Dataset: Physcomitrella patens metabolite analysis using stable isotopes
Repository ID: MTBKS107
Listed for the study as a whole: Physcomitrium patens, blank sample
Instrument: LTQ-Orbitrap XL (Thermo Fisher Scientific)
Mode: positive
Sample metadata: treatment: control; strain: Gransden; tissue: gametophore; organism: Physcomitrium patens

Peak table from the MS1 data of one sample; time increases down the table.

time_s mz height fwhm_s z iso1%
1806 161.096 5.9e4 12 - -
1806 306.079 1.6e4 10 - -
1806 265.052 1.5e4 10 - -
1806 320.058 1.4e4 12 - -
1808 201.149 1.2e5 12 1 9
1808 619.276 4.7e4 20 1 37
1808 216.196 4.4e4 13 - -
1808 183.138 4.2e4 12 - -
1808 200.237 1.8e4 10 - -
1808 574.106 1.4e4 18 - -
1813 209.117 4.5e4 13 - -
1816 227.128 2.1e4 15 - -
1819 334.295 2.3e4 10 - -
1821 539.249 7.6e4 10 1 31
1821 521.238 7.1e4 10 1 23
1821 102.034 4.2e4 902 - -
1821 556.275 2.7e4 10 1 30
1824 493.017 1.5e4 13 - -
1829 158.961 7.2e4 13 - -
1834 1141.167 2.3e4 13 1 70
1837 193.122 4.9e4 13 - -
1837 650.338 2.1e4 10 - -
1837 215.146 1.5e4 156 - -
1839 575.117 1.9e4 23 1 29
1844 186.956 1.3e5 34 - -
1844 110.020 8.6e4 44 - -
1844 175.096 6.6e4 15 - -
1844 595.275 2.4e4 13 1 29
1844 143.070 1.9e4 15 - -
1852 209.154 3.4e4 16 1 12
1852 191.143 2.0e4 13 - -
1860 167.107 3.1e4 13 - -
1860 291.196 2.2e4 13 - -
1860 273.185 1.4e4 13 - -
1862 195.138 1.4e5 15 1 12
1862 523.254 4.7e4 10 1 27
1862 177.127 3.6e4 15 - -
1865 572.343 2.6e4 10 1 33
1865 271.242 2.1e4 10 1 23
1870 470.260 4.7e4 13 1 18
1873 649.287 4.0e4 13 1 35
1873 348.202 1.7e4 13 - -
1878 186.956 1.3e5 33 - -
1878 110.020 8.3e4 23 - -
1878 581.296 2.5e4 15 1 36
1878 112.018 1.5e4 51 - -
1883 426.691 2.0e4 13 2 47
1893 226.180 1.1e5 13 1 12
1893 289.249 5.0e4 10 1 14
1893 577.301 2.8e4 13 1 29
1893 275.233 1.5e4 10 - -
1898 158.003 8.3e4 175 - -
1901 158.961 7.5e4 54 - -
1911 555.092 2.4e4 15 - -
1916 171.149 1.1e5 75 - -
1921 484.275 2.5e4 13 - -
1929 209.117 2.1e4 13 - -
1929 191.107 1.8e4 13 - -
1932 171.149 1.0e5 21 - -
1934 110.020 7.9e4 418 - -
1934 246.170 2.0e4 15 - -
1934 229.143 1.6e4 15 - -
1942 158.961 9.8e4 36 - -
1942 555.092 2.2e4 15 1 28
1950 288.253 3.1e4 15 1 16
1952 227.983 1.2e5 15 1 3
1952 199.988 1.2e5 15 1 3
1952 232.191 3.1e4 13 - -
1952 112.018 2.7e4 18 - -
1952 303.883 2.4e4 13 - -
1952 201.008 2.0e4 13 - -
1952 184.961 1.9e4 15 - -
1952 204.967 1.5e4 15 - -
1960 362.217 7.6e4 15 1 22
1962 420.259 2.4e4 15 1 19
1967 214.180 2.6e4 20 1 11
1967 229.162 1.4e4 203 - -
1972 943.526 1.1e5 13 1 48
1972 171.149 1.0e5 31 - -
1975 404.207 2.1e4 13 - -
1978 141.959 3.5e4 387 - -
1978 167.013 3.2e4 278 - -
1978 376.175 1.8e4 13 - -
1978 390.191 1.4e4 13 - -
1988 287.141 7.5e4 15 1 13
1988 304.167 1.6e4 15 - -
1990 326.233 3.0e4 23 1 20
1998 675.266 1.1e5 13 1 43
1998 353.280 2.2e4 13 - -
1998 214.253 1.5e4 13 - -
2001 191.164 3.2e4 15 1 9
2006 171.149 9.6e4 146 - -
2006 484.275 3.9e4 13 1 20
2014 615.404 3.7e4 14 1 38
2017 864.233 5.6e4 19 2 71
2017 128.035 3.4e4 16 - -
2017 127.998 3.3e4 16 - -
2017 863.982 2.8e4 14 1 82
2017 128.072 2.4e4 16 - -
2017 230.248 2.4e4 14 - -
2017 127.960 1.7e4 16 - -
2017 877.462 1.5e4 14 2 141
2019 864.483 5.7e4 16 - -
2019 877.712 2.2e4 14 2 57
2019 353.280 1.7e4 11 - -
2030 373.240 1.7e4 341 - -
2035 397.306 1.5e4 10 - -
2043 590.353 1.4e4 13 - -
2053 1029.526 1.8e4 13 1 52
2053 834.282 1.6e4 50 1 39
2058 318.300 1.0e5 12 1 18
2073 355.230 3.4e4 356 - -
2075 418.298 2.2e4 300 - -
2083 184.961 1.4e4 18 - -
2088 205.143 1.0e5 15 1 7
2088 222.170 3.0e4 13 - -
2091 1146.308 3.9e4 15 3 205
2106 227.983 1.1e5 13 - -
2106 199.988 9.2e4 13 - -
2106 471.246 8.9e4 13 1 16
2106 232.980 6.7e4 13 - -
2106 303.883 2.9e4 8 - -
2106 112.018 2.8e4 13 - -
2106 201.008 1.9e4 10 - -
2106 184.961 1.7e4 13 - -
2106 184.985 1.7e4 13 - -
2106 204.967 1.7e4 10 - -
2106 187.959 1.4e4 10 - -
2116 432.238 3.7e4 13 1 28
2116 387.180 2.1e4 13 - -
2116 418.222 2.0e4 13 - -
2116 235.169 1.4e4 20 - -
2118 404.207 2.0e4 13 - -
2118 243.177 1.5e4 195 - -
2121 449.155 1.4e4 109 1 26
2123 229.199 1.0e5 12 1 6
2128 259.238 5.2e4 22 1 13
2128 211.169 1.4e4 21 - -
2131 291.195 4.6e4 14 1 17
2131 250.178 1.7e4 22 - -
2133 199.133 7.0e4 14 1 9
2133 181.122 2.1e4 14 - -
2138 316.284 2.7e4 14 1 20
2138 348.325 1.7e4 12 - -
2140 241.074 3.6e4 19 - -
2140 248.059 2.2e4 17 - -
2145 223.059 1.6e4 21 - -
2145 223.069 1.4e4 14 - -
2147 390.267 1.9e4 258 - -
2147 404.283 1.5e4 238 - -
2150 171.149 8.6e4 148 - -
2160 291.196 6.2e4 15 1 16
2160 336.253 1.4e4 13 - -
2167 398.267 2.3e4 12 - -
2167 272.222 1.9e4 15 - -
2167 181.122 1.4e4 25 - -
2172 404.319 4.3e4 184 1 22
2172 376.288 3.5e4 186 - -
2172 390.303 2.8e4 165 - -
2172 1098.336 1.9e4 20 1 27
2175 694.401 8.5e4 13 1 38
2175 677.375 4.6e4 13 1 42
2175 659.364 2.4e4 10 1 39
2180 158.961 1.2e5 26 - -
2180 199.988 5.8e4 23 - -
2180 112.018 2.7e4 23 - -
2180 303.884 1.6e4 10 - -
2180 464.681 1.5e4 15 2 49
2182 227.983 7.4e4 23 - -
2195 539.321 3.9e4 11 1 28
2195 694.401 2.4e4 11 - -
2195 677.374 1.5e4 11 - -
2197 291.195 1.9e4 15 1 18
2201 387.189 5.9e4 14 1 17
2201 404.217 5.2e4 16 - -
2201 387.168 5.1e4 14 1 23
2201 404.195 4.5e4 19 1 26
2201 387.193 4.5e4 12 1 23
2201 404.221 4.1e4 14 - -
2201 498.260 3.6e4 23 1 27
2201 387.163 3.1e4 12 - -
2201 249.211 2.9e4 21 1 16
2201 404.188 2.7e4 10 - -
2201 249.200 2.7e4 21 - -
2201 387.198 2.0e4 10 - -
2201 432.249 1.7e4 14 - -
2201 432.223 1.7e4 19 - -
2201 790.405 1.4e4 10 - -
2201 790.345 1.4e4 10 - -
2203 281.102 1.3e5 10 1 11
2203 811.309 1.2e5 14 1 48
2203 425.136 8.4e4 19 1 19
2203 121.065 7.2e4 12 - -
2203 486.097 5.6e4 14 1 37
2203 414.140 3.5e4 10 2 42
2203 446.217 2.6e4 12 1 26
2203 472.252 2.2e4 10 - -
2203 262.080 1.6e4 12 - -
2203 471.132 1.6e4 14 - -
2203 388.193 1.4e4 10 - -
2205 105.070 1.4e5 10 1 4
2205 652.405 1.4e5 12 1 32
2205 369.170 1.3e5 12 1 21
2205 409.162 9.5e4 21 1 25
2205 241.567 8.9e4 12 2 26
2205 795.335 8.6e4 12 1 45
2205 460.269 5.0e4 16 1 25
2205 233.580 4.3e4 14 2 27
2205 221.053 2.7e4 10 2 33
2205 457.233 2.2e4 14 1 24
2205 263.091 2.2e4 12 - -
2205 147.065 2.1e4 12 - -
2205 101.052 1.8e4 14 - -
2205 474.285 1.7e4 23 - -
2205 404.177 1.7e4 12 - -
2205 404.233 1.7e4 14 - -
2205 406.154 1.7e4 10 2 41
2205 466.222 1.4e4 12 - -
2207 173.154 8.0e4 21 1 10
2207 804.395 3.5e4 14 1 61
2207 445.233 1.9e4 23 1 32
2207 350.290 1.7e4 28 - -
2207 404.183 1.4e4 16 - -
2209 271.188 1.1e5 24 1 12
2209 487.244 1.8e4 23 - -
2209 115.112 1.6e4 21 - -
2209 287.162 1.5e4 21 - -
2209 432.226 1.5e4 26 - -
2209 480.238 1.4e4 19 - -
2211 336.274 2.1e4 23 1 20
2211 469.280 2.0e4 11 1 19
2211 504.317 1.6e4 16 - -
2214 158.154 6.3e4 19 1 8
2214 249.213 2.3e4 26 - -
2216 694.401 2.0e4 14 - -
2223 426.288 1.6e4 170 - -
2226 418.298 1.5e4 66 1 23
2228 549.080 6.0e4 13 1 12
2228 767.502 1.8e4 16 1 37
2234 381.311 4.4e4 13 1 21
2236 448.291 3.5e4 16 1 24
2239 257.193 1.6e4 191 1 14
2242 205.107 1.5e4 58 - -
2245 371.327 4.0e4 13 1 22
2258 432.238 8.9e4 16 1 24
2258 418.222 6.3e4 16 1 24
2266 172.170 2.6e4 22 - -
2269 381.311 4.1e4 14 1 26
2269 307.206 1.5e4 14 - -
2272 330.337 8.1e4 14 1 18
2272 227.983 6.1e4 63 1 7
2272 199.988 4.8e4 57 - -
2272 232.980 4.6e4 89 - -
2272 303.884 1.8e4 33 - -
2274 471.246 1.2e5 190 - -
2274 171.149 6.6e4 166 - -
2274 542.324 3.0e4 14 1 38
2274 489.257 1.6e4 66 - -
2280 361.277 1.6e4 302 - -
2282 286.311 1.3e4 13 - -
2288 311.185 2.6e4 14 - -
2291 346.332 5.7e4 14 1 22
2291 295.227 1.8e4 205 1 27
2291 316.285 1.7e4 14 - -
2299 307.206 1.9e4 14 - -
2302 696.417 9.6e4 11 1 34
2302 679.390 7.7e4 11 1 37
2302 661.379 3.6e4 11 1 34
2302 432.238 1.9e4 20 1 30
2302 499.327 1.7e4 11 - -
2308 518.324 5.5e4 28 1 27
2308 720.417 2.9e4 14 1 43
2308 703.390 2.3e4 12 1 36
2308 363.293 2.0e4 209 - -
2308 542.324 1.4e4 14 - -
2310 851.512 1.8e4 29 - -
2313 126.039 2.2e4 43 - -
2313 126.002 2.1e4 46 - -
2313 264.217 1.8e4 20 - -
2316 850.760 4.5e4 40 2 73
2316 1135.682 2.5e4 43 - -
2316 126.076 1.4e4 43 - -
2319 850.510 2.7e4 32 2 159
2319 494.324 1.8e4 14 - -
2322 1135.348 6.2e4 43 - -
2325 344.316 2.1e4 14 - -
2328 223.096 1.8e4 14 - -
2339 186.956 1.2e5 61 - -
2339 327.008 2.3e4 19 - -
2339 329.005 1.8e4 19 - -
2339 472.250 1.8e4 200 - -
2342 316.285 2.2e4 14 - -
2345 1161.136 3.7e4 35 1 17
2345 1160.385 3.6e4 35 2 124
2347 1160.635 5.5e4 30 1 36
2347 1161.387 3.0e4 32 - -
2347 720.416 2.4e4 11 1 32
2347 696.417 2.4e4 13 1 41
2347 1160.134 1.7e4 32 - -
2353 506.332 2.1e4 16 - -
2353 471.295 1.7e4 13 1 32
2358 494.812 2.5e4 10 - -
2360 478.293 3.4e4 15 1 23
2365 502.293 1.3e5 13 1 27
2368 393.286 5.5e4 15 1 15
2368 357.246 5.1e4 47 1 19
2368 376.259 3.3e4 15 1 18
2368 421.317 2.4e4 18 1 22
2368 477.344 1.6e4 15 1 29
2371 257.190 2.2e4 13 - -
2376 275.201 3.8e4 16 1 17
2378 295.190 1.5e4 19 - -
2394 672.417 9.8e4 14 1 32
2394 655.390 8.8e4 14 1 31
2394 637.379 3.7e4 14 1 29
2394 493.337 1.6e4 14 - -
2394 475.327 1.4e4 14 - -
2397 478.293 2.2e4 11 - -
2403 404.319 7.6e4 216 1 22
2405 271.209 1.7e4 220 - -
2408 359.261 7.1e4 357 - -
2413 288.253 1.0e5 16 1 15
2427 325.256 1.6e4 624 1 22
2429 390.303 7.3e4 168 1 19
2429 376.288 5.1e4 355 - -
2429 381.243 1.9e4 80 - -
2429 406.335 1.8e4 21 1 20
2429 360.265 1.6e4 287 - -
2429 392.319 1.5e4 21 1 26
2442 437.194 1.1e5 17 1 21
2442 516.296 9.0e4 12 1 32
2442 281.138 6.0e4 14 1 12
2442 453.168 5.8e4 17 1 27
2442 119.086 5.7e4 12 1 6
2442 488.301 3.9e4 17 1 31
2442 526.291 3.6e4 17 1 30
2442 397.201 3.5e4 14 1 27
2442 851.398 3.4e4 12 1 58
2442 515.275 2.4e4 17 1 28
2442 415.202 2.1e4 14 - -
2442 415.224 2.0e4 14 - -
2442 247.596 1.8e4 12 2 30
2442 415.199 1.6e4 12 - -
2444 502.280 1.1e5 14 1 30
2444 299.149 7.1e4 12 1 14
2444 867.372 5.6e4 12 1 47
2444 165.076 4.7e4 12 - -
2444 499.281 3.7e4 12 1 26
2444 295.118 3.4e4 12 - -
2444 860.458 3.4e4 12 1 58
2444 135.080 3.2e4 12 - -
2444 255.582 2.9e4 12 2 24
2444 531.274 2.5e4 12 - -
2444 256.227 1.8e4 22 - -
2444 508.270 1.6e4 19 1 37
2447 473.265 1.9e4 19 1 31
2449 217.180 1.2e5 17 1 12
2449 129.127 1.0e5 15 1 6
2449 456.684 9.7e4 12 2 55
2449 199.169 6.0e4 12 1 9
2449 111.117 2.9e4 17 - -
2451 672.417 3.5e4 13 1 36
2451 655.390 2.3e4 15 1 23
2451 493.337 1.5e4 13 - -
2454 358.368 1.2e5 13 1 22
2459 289.253 3.0e4 16 1 17
2465 314.342 3.3e4 16 - -
2467 374.363 1.2e5 13 1 22
2467 520.340 1.1e5 16 1 27
2467 390.303 6.8e4 143 - -
2467 404.319 6.5e4 113 - -
2467 226.155 2.5e4 242 - -
2470 440.410 6.4e4 11 1 26
2473 497.311 4.3e4 14 1 23
2473 532.348 3.7e4 22 1 27
2478 867.474 1.8e4 14 1 48
2478 405.322 1.5e4 168 - -
2484 244.191 2.5e4 65 1 12
2484 228.196 1.6e4 78 - -
2495 326.378 4.1e4 14 1 23
2495 494.812 1.9e4 8 - -
2503 217.180 8.9e4 8 1 14
2503 199.169 6.4e4 8 1 14
2508 111.117 3.6e4 16 - -
2514 1128.346 4.7e4 103 - -
2522 1128.680 7.9e4 106 3 102
2522 583.415 5.9e4 16 1 41
2522 1129.683 3.6e4 95 - -
2524 1129.349 6.2e4 100 - -
2530 315.093 1.3e5 19 1 20
2530 540.426 5.5e4 11 1 26
2530 224.063 4.9e4 19 - -
2530 281.051 1.4e4 19 - -
2538 605.142 4.6e4 14 1 15
2541 546.356 2.4e4 16 1 28
2543 668.413 1.8e4 16 1 35
2546 213.149 1.1e5 14 1 12
2546 181.122 2.1e4 14 - -
2546 1130.017 1.6e4 87 - -
2549 381.243 2.9e4 130 - -
